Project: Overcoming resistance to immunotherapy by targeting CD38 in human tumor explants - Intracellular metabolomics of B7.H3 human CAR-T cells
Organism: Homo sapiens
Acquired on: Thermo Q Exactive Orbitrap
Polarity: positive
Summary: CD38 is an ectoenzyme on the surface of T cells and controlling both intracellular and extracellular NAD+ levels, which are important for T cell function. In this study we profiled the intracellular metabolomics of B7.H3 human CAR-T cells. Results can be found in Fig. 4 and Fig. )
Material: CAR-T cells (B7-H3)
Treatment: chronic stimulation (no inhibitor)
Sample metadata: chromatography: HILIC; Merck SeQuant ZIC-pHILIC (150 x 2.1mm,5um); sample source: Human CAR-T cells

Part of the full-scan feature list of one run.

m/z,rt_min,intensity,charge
168.066,4.40,9.9e5,-
180.105,4.40,6.0e5,-
255.145,4.40,3.6e5,-
355.123,4.40,2.6e5,-
321.082,4.40,2.6e5,-
137.059,4.40,2.5e5,-
290.124,4.42,6.0e5,-
197.104,4.42,3.5e5,-
259.093,4.42,3.2e5,-
183.088,4.42,2.9e5,-
335.126,4.42,2.7e5,-
237.087,4.42,2.6e5,-
252.098,4.42,2.4e5,-
145.061,4.42,2.4e5,-
309.127,4.44,1.3e6,-
187.072,4.44,8.9e5,-
144.079,4.44,6.5e5,-
169.061,4.44,4.5e5,-
297.108,4.46,2.3e6,1
187.080,4.46,2.8e5,-
392.167,4.46,2.4e5,-
107.061,4.48,9.4e5,-
200.103,4.48,6.5e5,-
160.043,4.48,3.5e5,-
230.140,4.48,2.8e5,-
229.199,4.48,2.7e5,-
375.099,4.50,1.3e6,-
230.066,4.50,1.2e6,-
202.071,4.50,6.0e5,-
221.122,4.50,2.9e5,-
261.049,4.50,2.7e5,-
217.082,4.52,1.8e6,-
103.087,4.52,1.3e6,-
282.109,4.52,4.9e5,-
167.093,4.52,4.2e5,-
198.124,4.52,2.8e5,-
164.119,4.54,1.9e6,1
182.129,4.54,1.5e6,-
261.108,4.54,1.5e6,1
148.087,4.54,8.8e5,-
